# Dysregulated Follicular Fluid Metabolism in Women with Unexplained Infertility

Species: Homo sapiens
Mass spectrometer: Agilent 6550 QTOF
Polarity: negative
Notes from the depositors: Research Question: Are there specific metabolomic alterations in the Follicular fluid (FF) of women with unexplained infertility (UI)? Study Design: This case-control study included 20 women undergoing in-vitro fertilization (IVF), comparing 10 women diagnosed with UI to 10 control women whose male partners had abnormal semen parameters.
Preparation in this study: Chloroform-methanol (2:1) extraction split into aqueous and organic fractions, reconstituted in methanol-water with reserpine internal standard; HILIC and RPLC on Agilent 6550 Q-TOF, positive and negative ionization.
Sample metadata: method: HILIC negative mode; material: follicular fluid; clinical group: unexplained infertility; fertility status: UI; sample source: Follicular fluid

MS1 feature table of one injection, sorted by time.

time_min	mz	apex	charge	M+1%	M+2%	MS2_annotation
1.99	447.3431	9.7e3	1	34	-
1.99	519.4000	8.3e3	-	-	-
1.99	858.6688	7.2e3	-	-	-
1.99	714.5017	6.6e3	1	40	-
1.99	271.2246	6.5e3	-	-	-
1.99	463.3384	6.2e3	1	36	-
1.99	545.4157	6.1e3	1	36	-
1.99	230.9929	5.3e3	-	-	-
1.99	522.4192	4.5e3	-	-	-
1.99	565.4412	3.8e3	-	-	-
1.99	719.5284	3.7e3	1	47	-
1.99	421.3276	3.6e3	-	-	-
2.04	369.1704	2.3e5	1	18	5
2.04	431.3120	1.5e4	1	25	-
2.04	600.3840	8.8e3	1	40	39
2.04	202.9989	7.1e3	-	-	-
2.04	465.3527	5.4e3	1	34	-
2.04	489.3534	3.8e3	-	-	-
2.04	427.1235	3.2e3	-	-	-
2.04	523.4293	3.0e3	-	-	-
2.11	734.5286	6.4e3	-	-	-
2.16	844.5559	9.4e4	1	46	-
2.16	188.9837	5.7e4	1	8	4
2.16	842.5375	4.4e4	1	44	-
2.16	840.5255	3.3e4	1	49	-
2.16	109.0272	1.6e4	-	-	-
2.16	838.9325	1.3e4	1	18	-
2.16	868.5546	1.2e4	-	-	-
2.16	870.5644	1.2e4	-	-	-
2.16	880.5897	3.5e3	1	57	-
2.16	838.5895	3.3e3	1	66	-
2.16	730.9499	3.1e3	-	-	-
2.16	902.5088	3.0e3	1	49	-
2.16	904.5206	3.0e3	1	45	51
2.23	816.5268	1.4e5	1	44	-
2.23	846.5692	8.5e4	1	44	34
2.23	826.5544	4.6e4	1	48	-	C44H80NO8P [M+HCOO]-
2.23	854.5836	2.8e4	1	52	-
2.23	856.5988	2.2e4	1	45	27
2.23	852.5670	1.4e4	1	48	-
